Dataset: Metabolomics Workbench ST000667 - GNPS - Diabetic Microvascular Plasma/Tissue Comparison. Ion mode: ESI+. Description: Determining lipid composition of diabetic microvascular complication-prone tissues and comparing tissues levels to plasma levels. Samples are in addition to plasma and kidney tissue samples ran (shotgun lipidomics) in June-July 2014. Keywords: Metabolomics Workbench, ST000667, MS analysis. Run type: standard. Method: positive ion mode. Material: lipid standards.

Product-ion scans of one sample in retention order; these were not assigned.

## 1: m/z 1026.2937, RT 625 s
strong (>30%): 355.070 371.101 1026.289
medium (5-30%): 281.051 341.017 429.087 445.119 503.106
weak (<5%): 223.063 266.997 297.081 299.064 359.030 519.140

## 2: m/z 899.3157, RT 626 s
strong (>30%): 899.305
medium (5-30%): 594.844 595.850 596.856 610.872 611.872
weak (<5%): 593.837 596.877 597.880 611.905 612.880 613.889 625.232 839.321

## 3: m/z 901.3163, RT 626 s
strong (>30%): 596.856 901.313
medium (5-30%): 597.861 612.882 613.892
weak (<5%): 595.852 598.877 601.517 612.913

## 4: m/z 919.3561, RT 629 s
strong (>30%): 613.888 614.892 919.348
medium (5-30%): 612.886 615.901
weak (<5%): 916.395

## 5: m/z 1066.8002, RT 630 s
strong (>30%): 1066.795
medium (5-30%): 281.051 355.068 356.070 357.067 371.099 372.101 373.098 429.089 430.089 431.088 445.119 446.120 447.118

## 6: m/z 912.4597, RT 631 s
strong (>30%): 607.854 608.860 609.867 610.873 611.879
medium (5-30%): 606.845 612.885 613.891

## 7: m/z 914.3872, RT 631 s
strong (>30%): 609.867 610.873 611.880 612.886
medium (5-30%): 608.860 613.892

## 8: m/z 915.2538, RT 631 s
strong (>30%): 610.874 611.880 612.886
medium (5-30%): 609.866 613.892
weak (<5%): 614.896

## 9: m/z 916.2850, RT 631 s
strong (>30%): 611.879 612.886 613.892
medium (5-30%): 610.874 614.894

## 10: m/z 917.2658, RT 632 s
strong (>30%): 612.883 613.891
medium (5-30%): 611.880 614.895

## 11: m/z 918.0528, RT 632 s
strong (>30%): 613.890
medium (5-30%): 612.885 614.896

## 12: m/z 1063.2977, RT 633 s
strong (>30%): 355.072 1063.300
medium (5-30%): 281.048 341.019 371.103 429.091 445.123 503.108 519.131 921.307 922.308 923.308
weak (<5%): 297.084 920.275

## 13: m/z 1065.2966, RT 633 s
strong (>30%): 1065.303
medium (5-30%): 281.052 341.022 355.071 356.072 371.102 372.104 373.098 429.085 430.091 445.119 446.127 503.113 922.320

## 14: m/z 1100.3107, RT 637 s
strong (>30%): 355.069 371.101 1100.307
medium (5-30%): 281.051 341.017 429.088 445.120 503.106
weak (<5%): 223.063 266.998 297.082 299.063 359.028 519.137

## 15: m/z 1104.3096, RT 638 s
strong (>30%): 1104.304
medium (5-30%): 341.019 355.070 356.071 357.067 371.101 372.103 373.099 429.087 431.086 445.120 447.117
weak (<5%): 430.088 446.121

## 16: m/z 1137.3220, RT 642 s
strong (>30%): 355.071 371.102 1137.324
medium (5-30%): 281.052 341.019 429.090 445.121 503.109
weak (<5%): 221.085 266.999 297.083 359.031 415.037 519.142

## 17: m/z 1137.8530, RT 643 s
strong (>30%): 355.072 371.102 429.090 445.120
medium (5-30%): 266.999 281.052 297.082 341.019 356.072 372.103 430.090 446.121 503.107 519.142

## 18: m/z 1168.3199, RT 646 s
strong (>30%): 1168.320
medium (5-30%): 281.049 355.069 356.072 371.101 372.100 429.087 430.090 445.120
weak (<5%): 267.002 341.014 357.063 446.115 503.105

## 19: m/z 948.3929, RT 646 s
strong (>30%): 948.393
medium (5-30%): 611.878 612.885 613.892 643.936 644.940 645.945
weak (<5%): 642.940 646.973 945.336

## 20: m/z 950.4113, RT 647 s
strong (>30%): 645.949 950.408
medium (5-30%): 613.894
weak (<5%): 612.885 614.891 644.943 646.948

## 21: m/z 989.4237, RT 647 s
strong (>30%): 989.421
medium (5-30%): 954.589
weak (<5%): 59.061 341.015 371.104 908.535 929.149 929.455

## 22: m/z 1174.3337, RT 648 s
strong (>30%): 355.071 371.102 1174.332
medium (5-30%): 281.052 341.019 429.091 445.124 503.106
weak (<5%): 223.064 267.002 299.064 415.040 519.142 577.119

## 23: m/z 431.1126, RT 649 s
strong (>30%): 195.035 237.083
medium (5-30%): 116.968 431.111
weak (<5%): 134.979 344.957

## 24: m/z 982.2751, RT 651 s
strong (>30%): 982.273
medium (5-30%): 281.051 341.018 355.072 356.067 371.102 372.103 429.088 445.115
weak (<5%): 223.063 297.080 430.086 503.098 505.099

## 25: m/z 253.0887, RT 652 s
strong (>30%): 59.063 116.968 195.036
medium (5-30%): 134.979 253.089

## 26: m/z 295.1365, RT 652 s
strong (>30%): 116.968 195.036 237.083
medium (5-30%): 134.979
weak (<5%): 295.136

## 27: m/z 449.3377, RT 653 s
strong (>30%): 59.063 195.036 306.939 318.990 388.943 449.336
medium (5-30%): 239.000 255.100 278.997 284.949 284.970 324.953 389.022 430.924

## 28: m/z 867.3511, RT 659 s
strong (>30%): 579.532
medium (5-30%): 580.538

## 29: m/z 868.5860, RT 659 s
strong (>30%): 579.534 580.538 581.542

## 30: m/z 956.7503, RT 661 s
strong (>30%): 871.775 956.751
medium (5-30%): 874.784 912.760
weak (<5%): 315.228 620.529

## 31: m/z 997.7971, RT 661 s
strong (>30%): 641.505
medium (5-30%): 315.227 997.786
weak (<5%): 389.259 871.766 911.746 953.823

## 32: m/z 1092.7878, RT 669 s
strong (>30%): 997.792 1027.841 1057.885 1092.799
medium (5-30%): 281.053 355.068 371.102 429.089 445.115 505.266 521.251 757.549 1039.869
weak (<5%): 773.542

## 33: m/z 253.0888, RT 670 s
strong (>30%): 59.063 116.968 195.035
medium (5-30%): 134.978 253.089
weak (<5%): 88.939 114.954

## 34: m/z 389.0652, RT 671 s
strong (>30%): 116.967 195.035
medium (5-30%): 134.979 371.053 389.064
weak (<5%): 329.005

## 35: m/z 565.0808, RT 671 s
strong (>30%): 371.054
medium (5-30%): 195.037 311.001 328.998 565.080
weak (<5%): 116.969 268.954 329.013

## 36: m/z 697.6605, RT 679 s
strong (>30%): 59.063 697.660
medium (5-30%): 580.528 580.551 582.546
weak (<5%): 533.259 581.530 600.484

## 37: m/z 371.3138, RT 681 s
strong (>30%): 116.968 195.036
medium (5-30%): 59.063 104.994 129.053 134.980 148.120 184.857 268.948 288.945 310.996 329.010 353.047 371.317

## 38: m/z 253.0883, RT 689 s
strong (>30%): 59.063 116.968 195.036
medium (5-30%): 134.979 253.089
weak (<5%): 88.937

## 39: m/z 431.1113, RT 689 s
strong (>30%): 195.036 237.083
medium (5-30%): 116.968 431.111
weak (<5%): 134.979

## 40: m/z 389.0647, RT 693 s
strong (>30%): 116.968 195.035
medium (5-30%): 134.978 371.055 389.062

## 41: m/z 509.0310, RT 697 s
strong (>30%): 315.010 344.980 450.986 509.029
medium (5-30%): 228.896 256.946 262.981 326.893 346.862 386.907 388.961 430.907 448.907 448.970

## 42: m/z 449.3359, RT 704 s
strong (>30%): 59.062 388.945 449.338
medium (5-30%): 195.035 238.998 255.088 262.899 306.943 324.943 344.900 345.012 361.030 388.972 389.103

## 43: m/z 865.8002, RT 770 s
strong (>30%): 865.794
medium (5-30%): 59.062 805.596
weak (<5%): 787.580

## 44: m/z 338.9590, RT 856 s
strong (>30%): 158.996 256.963 278.902 338.961
medium (5-30%): 98.975 128.954 159.032 177.007 219.017 219.053 274.983 280.941 281.092 320.955

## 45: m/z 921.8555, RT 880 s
strong (>30%): 921.857
medium (5-30%): 59.063
weak (<5%): 685.447 861.602 861.840

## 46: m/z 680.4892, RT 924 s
strong (>30%): 607.390 663.453
medium (5-30%): 495.264 551.328
weak (<5%): 439.204

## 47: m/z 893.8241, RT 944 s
strong (>30%): 893.827
medium (5-30%): 59.063 828.666 846.678 858.713
weak (<5%): 323.099 324.100 575.383 576.382 592.376 699.492 816.659 833.872 876.720

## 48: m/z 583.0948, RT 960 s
strong (>30%): 195.036 371.053 389.065
medium (5-30%): 116.968 329.008 565.083

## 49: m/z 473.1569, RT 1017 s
strong (>30%): 195.036 237.082
medium (5-30%): 116.968 279.094 473.158
weak (<5%): 304.948 346.995 386.950 412.963

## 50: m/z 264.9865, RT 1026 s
strong (>30%): 204.945 222.976 264.990
medium (5-30%): 103.006 122.945 122.979 145.019 145.051 163.968 165.001 183.006 191.011 207.016 223.976

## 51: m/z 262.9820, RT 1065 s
strong (>30%): 104.993 195.036 262.981
medium (5-30%): 82.999 101.008 116.968 120.981 143.018 143.055 161.066 180.979 203.076 203.112 205.014

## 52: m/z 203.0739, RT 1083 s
strong (>30%): 82.999 101.009 143.056
medium (5-30%): 111.002 119.020 143.019 161.030 161.067 161.970 203.076
weak (<5%): 98.977 157.106 173.112 186.113
